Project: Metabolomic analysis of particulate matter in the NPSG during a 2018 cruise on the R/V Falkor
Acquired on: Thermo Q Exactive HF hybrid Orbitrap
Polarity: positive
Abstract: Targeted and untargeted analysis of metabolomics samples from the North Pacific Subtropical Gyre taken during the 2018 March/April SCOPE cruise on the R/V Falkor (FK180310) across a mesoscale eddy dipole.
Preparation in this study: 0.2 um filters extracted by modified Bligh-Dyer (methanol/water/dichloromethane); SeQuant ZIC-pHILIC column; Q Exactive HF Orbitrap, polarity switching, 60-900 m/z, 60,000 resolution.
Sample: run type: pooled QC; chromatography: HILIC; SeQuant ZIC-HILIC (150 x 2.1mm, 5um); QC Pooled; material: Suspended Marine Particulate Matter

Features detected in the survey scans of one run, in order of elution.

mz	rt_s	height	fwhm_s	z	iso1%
96.089	831	4.3e4	29	-	-
354.940	831	3.9e4	5	-	-
327.180	831	3.7e4	20	-	-
302.160	832	6.3e4	110	-	-
152.107	832	6.1e4	129	-	-
275.149	832	4.1e4	27	-	-
360.202	833	4.7e4	31	-	-
138.055	834	4.0e4	7	-	-
317.160	835	3.4e4	8	-	-
174.113	836	5.9e4	214	-	-
118.123	836	4.3e4	27	-	-
157.170	836	4.0e4	10	-	-
290.269	836	3.3e4	8	-	-
329.196	836	3.2e4	19	-	-
196.133	837	4.3e4	25	-	-
115.123	837	4.3e4	45	-	-
154.123	837	4.2e4	19	-	-
108.081	837	3.8e4	6	-	-
220.154	837	3.3e4	15	-	-
167.154	837	3.3e4	10	-	-
233.915	838	1.4e5	610	-	-
169.134	838	6.7e4	197	-	-
468.904	838	6.2e4	32	-	-
346.223	838	5.5e4	109	-	-
85.065	838	5.3e4	336	-	-
220.118	838	4.6e4	154	-	-
280.176	838	4.5e4	97	-	-
136.076	838	3.7e4	7	-	-
140.079	838	3.7e4	10	-	-
272.149	838	3.6e4	10	-	-
337.205	838	3.4e4	14	-	-
364.233	838	6.7e4	186	-	-
143.070	838	6.1e4	224	-	-
137.133	838	3.7e4	12	-	-
142.123	838	3.6e4	9	-	-
278.212	838	3.5e4	9	-	-
436.254	839	4.4e4	6	-	-
168.044	840	1.3e5	416	-	-
332.207	840	6.1e4	114	-	-
231.123	840	5.2e4	248	-	-
420.259	840	4.6e4	65	-	-
214.144	840	4.2e4	41	-	-
224.128	840	4.0e4	38	-	-
221.117	840	3.9e4	18	-	-
140.107	840	3.4e4	14	-	-
173.117	841	4.5e4	61	-	-
304.212	841	3.9e4	18	-	-
110.069	841	3.8e4	9	-	-
228.160	841	3.4e4	5	-	-
90.056	842	4.0e4	12	-	-
354.940	843	3.3e4	10	-	-
125.045	844	2.3e5	409	-	-
184.030	844	1.8e5	136	-	-
165.051	844	1.2e5	411	-	-
341.995	844	4.2e4	11	-	-
209.048	844	3.9e4	13	-	-
196.097	844	3.8e4	15	-	-
165.064	845	7.2e4	17	-	-
143.067	845	3.6e4	38	-	-
410.239	846	3.8e4	14	-	-
227.212	846	3.5e4	18	-	-
226.107	846	3.3e4	8	-	-
95.050	847	8.3e4	6	-	-
172.133	847	3.5e4	19	-	-
187.144	848	4.3e4	33	-	-
136.076	848	3.8e4	9	-	-
332.170	849	4.8e4	61	-	-
244.191	849	4.3e4	15	-	-
114.055	849	3.9e4	7	-	-
108.081	849	3.6e4	6	-	-
161.014	849	3.5e4	5	-	-
123.965	849	4.7e4	24	-	-
95.049	851	9.1e4	4	-	-
350.217	851	7.6e4	283	-	-
138.028	851	7.5e4	258	-	-
273.133	851	6.5e4	126	-	-
203.092	851	4.4e4	6	-	-
390.212	851	4.3e4	16	-	-
224.037	851	4.3e4	28	-	-
338.217	851	3.6e4	32	-	-
436.254	851	3.6e4	7	-	-
294.191	851	3.5e4	14	-	-
324.202	852	8.8e4	270	-	-
210.113	852	5.1e4	131	-	-
101.028	852	4.2e4	35	-	-
286.967	852	4.0e4	5	-	-
207.138	852	3.8e4	18	-	-
138.100	852	3.6e4	30	-	-
161.133	852	3.4e4	24	-	-
282.970	853	8.4e4	100	-	-
251.164	853	4.4e4	46	-	-
366.212	854	4.2e4	56	-	-
335.189	854	4.2e4	74	-	-
127.087	855	2.5e5	4	-	-
117.103	855	2.5e5	4	-	-
131.082	855	2.4e5	4	-	-
113.108	855	2.4e5	4	-	-
84.056	855	2.3e5	4	-	-
69.045	855	2.3e5	4	-	-
122.072	855	2.0e5	4	-	-
125.071	855	2.0e5	6	-	-
70.066	855	1.9e5	4	-	-
111.056	855	1.8e5	4	-	-
112.051	855	1.3e5	4	-	-
95.061	855	1.3e5	5	-	-
109.076	855	1.2e5	4	-	-
152.082	855	1.2e5	4	-	-
105.066	855	1.2e5	4	-	-
151.098	855	1.2e5	5	-	-
84.045	855	1.1e5	5	-	-
131.118	855	9.9e4	340	-	-
166.098	855	9.8e4	7	-	-
165.114	855	8.0e4	6	-	-
172.097	855	5.0e4	128	-	-
90.056	855	4.8e4	47	-	-
344.916	855	4.1e4	29	-	-
236.149	855	4.0e4	28	-	-
313.144	856	5.1e4	253	-	-
178.123	856	4.7e4	89	-	-
189.160	857	1.3e5	22	-	-
167.068	857	8.6e4	203	-	-
183.033	857	4.9e4	60	-	-
108.081	857	4.3e4	7	-	-
142.048	857	3.3e4	6	-	-
199.133	858	5.1e4	254	-	-
185.154	858	4.3e4	94	-	-
196.097	858	3.9e4	6	-	-
390.249	858	3.3e4	11	-	-
133.101	859	6.7e4	195	-	-
137.133	859	3.4e4	6	-	-
110.105	860	3.8e4	5	-	-
192.102	860	3.4e4	15	-	-
130.159	862	5.1e4	329	-	-
179.054	862	3.5e4	9	-	-
167.143	863	4.2e4	73	-	-
228.160	863	4.0e4	13	-	-
136.076	863	3.9e4	22	-	-
289.165	863	3.3e4	17	-	-
363.960	864	4.0e4	11	-	-
166.144	864	3.7e4	13	-	-
284.988	864	3.7e4	16	-	-
294.191	864	3.5e4	11	-	-
286.165	864	3.3e4	7	-	-
103.087	865	2.4e5	6	-	-
89.072	865	2.0e5	4	-	-
374.217	865	4.4e4	95	-	-
139.087	865	3.6e4	5	-	-
357.191	865	3.5e4	6	-	-
221.154	865	3.4e4	8	-	-
95.049	866	7.6e4	9	-	-
147.081	866	3.9e4	10	-	-
275.149	867	4.2e4	42	-	-
198.149	867	3.9e4	103	-	-
143.107	868	4.5e4	297	-	-
272.149	868	3.9e4	28	-	-
184.105	870	4.3e4	53	-	-
473.964	870	3.7e4	25	-	-
214.144	870	3.3e4	4	-	-
410.238	870	3.3e4	7	-	-
354.940	870	3.2e4	12	-	-
91.030	871	4.8e4	109	-	-
232.191	871	4.0e4	20	-	-
341.994	871	3.5e4	9	-	-
331.175	871	3.3e4	13	-	-
90.526	872	3.7e4	17	-	-
142.123	872	3.3e4	9	-	-
360.238	873	3.6e4	12	-	-
110.105	873	3.5e4	5	-	-
271.190	873	3.3e4	9	-	-
436.254	873	4.6e4	50	-	-
104.908	873	3.6e4	9	-	-
133.097	875	5.3e4	30	-	-
91.543	875	4.1e4	11	-	-
236.149	875	3.8e4	11	-	-
223.987	875	3.5e4	6	-	-
132.966	875	3.4e4	10	-	-
207.138	876	4.2e4	90	-	-
220.154	876	3.4e4	8	-	-
187.144	877	4.0e4	21	-	-
106.038	877	3.4e4	9	-	-
83.086	878	3.6e4	7	-	-
221.117	878	3.5e4	22	-	-
216.006	879	4.1e4	16	-	-
96.089	879	3.9e4	76	-	-
165.064	880	7.4e4	18	-	-
63.064	881	1.1e5	406	-	-
95.050	881	8.3e4	20	-	-
334.222	881	3.5e4	15	-	-
144.052	882	4.1e4	30	-	-
224.037	883	4.2e4	16	-	-
244.191	883	4.2e4	78	-	-
287.149	883	3.9e4	21	-	-
295.191	883	3.9e4	24	-	-
203.092	883	3.6e4	42	-	-
139.087	883	3.3e4	13	-	-
336.326	884	4.3e4	79	-	-
143.067	884	4.1e4	144	-	-
165.114	884	3.6e4	19	-	-
159.117	884	3.4e4	22	-	-
266.160	885	5.0e4	113	-	-
207.073	885	4.5e4	168	-	-
137.984	885	3.6e4	17	-	-
192.138	885	3.3e4	9	-	-
136.076	885	4.6e4	17	-	-
167.154	885	3.9e4	16	-	-
101.028	885	3.8e4	19	-	-
274.129	885	3.7e4	5	-	-
242.020	885	3.4e4	9	-	-
84.045	886	4.2e4	46	-	-
160.097	886	3.8e4	132	-	-
112.084	887	5.7e4	314	-	-
243.159	887	3.5e4	9	-	-
183.113	887	3.5e4	6	-	-
71.050	887	3.5e4	18	-	-
96.056	888	3.3e4	5	-	-
318.155	889	3.6e4	20	-	-
222.149	891	4.3e4	11	-	-
284.988	891	3.8e4	20	-	-
341.994	891	3.6e4	24	-	-
216.123	891	3.5e4	17	-	-
364.197	892	6.3e4	50	-	-
313.165	892	4.1e4	41	-	-
249.185	893	4.1e4	52	-	-
196.097	893	3.8e4	60	-	-
337.205	893	3.5e4	14	-	-
183.034	894	3.9e4	71	-	-
142.123	894	3.8e4	20	-	-
338.218	895	4.3e4	45	-	-
187.144	895	3.8e4	26	-	-
196.133	895	3.6e4	35	-	-
473.964	895	3.6e4	22	-	-
154.123	895	3.5e4	32	-	-
232.191	896	4.1e4	33	-	-
352.980	896	3.8e4	12	-	-
161.133	896	3.3e4	28	-	-
95.050	898	8.7e4	13	-	-
356.280	898	4.1e4	9	-	-
131.107	898	3.5e4	7	-	-
349.969	898	3.3e4	12	-	-
214.144	899	3.6e4	77	-	-
165.114	899	3.5e4	11	-	-
124.038	900	1.8e5	412	-	-
311.185	900	5.1e4	97	-	-
279.159	900	4.3e4	61	-	-
420.259	900	4.1e4	15	-	-
88.040	900	4.0e4	11	-	-
227.212	900	3.7e4	15	-	-
228.160	900	3.6e4	20	-	-
166.144	900	3.5e4	26	-	-
126.041	901	1.9e5	415	-	-
366.212	901	4.3e4	19	-	-
138.055	901	3.7e4	12	-	-
126.103	902	2.3e5	6	-	-
130.098	902	8.7e4	7	-	-
152.082	902	5.7e4	36	-	-
85.077	902	5.2e4	15	-	-
117.103	902	5.0e4	17	-	-
241.943	902	4.9e4	123	-	-
175.112	902	4.6e4	89	-	-
277.199	902	4.3e4	80	-	-
251.164	902	4.2e4	25	-	-
327.180	902	3.9e4	48	-	-
138.100	902	3.6e4	15	-	-
130.050	902	3.6e4	27	-	-
284.295	902	3.4e4	38	-	-
331.175	902	3.4e4	12	-	-
295.191	903	4.0e4	27	-	-
224.037	903	3.3e4	13	-	-
95.050	904	8.3e4	6	-	-
406.244	904	4.1e4	48	-	-
390.212	904	4.0e4	50	-	-
137.133	904	3.8e4	40	-	-
334.223	907	3.5e4	10	-	-
224.128	907	3.6e4	6	-	-
85.077	907	3.3e4	24	-	-
228.160	910	3.3e4	6	-	-
360.202	911	3.6e4	8	-	-
229.107	914	4.5e4	153	-	-
360.238	914	3.6e4	13	-	-
142.048	914	3.5e4	22	-	-
294.155	914	3.5e4	10	-	-
95.546	915	4.8e4	85	-	-
137.984	915	3.4e4	8	-	-
235.913	918	1.2e5	537	-	-
95.050	918	8.5e4	12	-	-
316.176	918	3.3e4	4	-	-
173.117	918	4.6e4	248	-	-
138.100	918	3.4e4	6	-	-
341.994	918	3.3e4	11	-	-
436.254	921	4.7e4	16	-	-
202.108	921	4.2e4	20	-	-
360.202	921	3.7e4	12	-	-
332.170	922	4.1e4	59	-	-
152.082	922	3.9e4	30	-	-
95.050	923	8.5e4	20	-	-
196.133	923	3.4e4	30	-	-
220.155	923	3.2e4	16	-	-
259.118	924	3.9e4	50	-	-
137.133	924	3.6e4	16	-	-
94.546	925	2.7e5	22	-	-
136.076	926	3.9e4	46	-	-
172.133	926	3.3e4	5	-	-
226.021	927	1.2e5	372	-	-
316.212	927	3.9e4	19	-	-
420.259	927	3.8e4	20	-	-
169.159	927	3.3e4	7	-	-
287.149	928	4.5e4	75	-	-
294.155	928	3.9e4	27	-	-
142.123	928	3.6e4	40	-	-
236.149	928	3.4e4	47	-	-
165.064	929	6.8e4	14	-	-
117.103	931	3.5e4	27	-	-
94.546	933	2.6e5	35	-	-
275.149	934	3.6e4	31	-	-
126.035	935	3.6e4	69	-	-
227.212	937	3.6e4	34	-	-
313.165	937	3.5e4	41	-	-
172.133	937	3.3e4	16	-	-
374.218	938	3.7e4	36	-	-
318.155	938	3.7e4	37	-	-
406.244	938	3.5e4	22	-	-
85.077	938	3.4e4	6	-	-
196.097	938	3.4e4	17	-	-
102.128	939	3.8e4	13	-	-
147.117	940	4.1e4	218	-	-
167.143	940	3.9e4	71	-	-
83.086	940	3.7e4	21	-	-
337.205	940	3.5e4	7	-	-
224.037	940	3.7e4	24	-	-
137.133	940	3.6e4	23	-	-
165.114	940	3.3e4	41	-	-
187.144	941	3.7e4	34	-	-
295.191	941	3.3e4	14	-	-
191.107	942	4.5e4	114	-	-
501.914	942	4.1e4	15	-	-
278.212	942	3.5e4	54	-	-
249.185	942	3.3e4	10	-	-
222.149	943	3.5e4	14	-	-
203.092	945	3.8e4	59	-	-
207.102	945	3.5e4	7	-	-
165.064	947	8.6e4	13	-	-
95.049	947	6.5e4	6	-	-
232.191	947	4.3e4	129	-	-
149.133	947	4.0e4	36	-	-
251.164	948	4.3e4	20	-	-
118.123	948	4.0e4	223	-	-
84.045	948	3.5e4	10	-	-
346.223	949	4.0e4	220	-	-
99.532	949	3.4e4	9	-	-
179.074	950	6.3e4	20	-	-
185.026	950	4.8e4	295	-	-
117.103	950	3.8e4	7	-	-
136.105	950	3.3e4	11	-	-
170.570	951	6.8e4	20	-	-
314.002	953	1.3e5	353	-	-
277.111	953	4.2e4	21	-	-
279.159	953	4.1e4	22	-	-
316.212	953	3.4e4	6	-	-
95.050	954	7.8e4	7	-	-
366.212	954	3.7e4	16	-	-
116.989	955	3.5e4	12	-	-
360.202	956	3.5e4	8	-	-
336.326	957	3.3e4	9	-	-
338.218	957	3.3e4	12	-	-
196.097	961	3.3e4	13	-	-
95.049	961	7.5e4	8	-	-
228.131	961	4.5e4	48	-	-
175.112	961	3.6e4	25	-	-
308.991	961	3.5e4	9	-	-
242.139	962	4.3e4	46	-	-
185.154	962	3.9e4	16	-	-
222.149	963	3.4e4	12	-	-
183.113	963	3.4e4	10	-	-
241.019	964	1.6e5	289	-	-
136.076	965	3.6e4	38	-	-
166.144	965	3.3e4	36	-	-
90.056	966	3.3e4	20	-	-
165.064	969	5.8e4	18	-	-
259.118	969	3.2e4	12	-	-
202.108	970	4.0e4	39	-	-
75.100	970	4.0e4	43	-	-
242.020	971	4.9e4	235	-	-
308.991	971	3.8e4	7	-	-
224.037	971	3.6e4	17	-	-
108.081	971	3.2e4	17	-	-
149.133	972	4.2e4	62	-	-
199.181	972	3.5e4	26	-	-
142.002	973	9.1e4	331	-	-
95.050	973	7.4e4	13	-	-
316.212	974	4.2e4	22	-	-
154.123	974	3.6e4	7	-	-
96.089	974	3.4e4	10	-	-
84.045	974	3.3e4	11	-	-
227.018	975	1.4e5	369	-	-
314.997	975	1.0e5	368	-	-
147.113	975	7.7e4	25	-	-
142.048	975	4.4e4	43	-	-
185.154	975	3.8e4	23	-	-
142.123	975	3.3e4	29	-	-
269.011	976	2.2e5	398	1	29
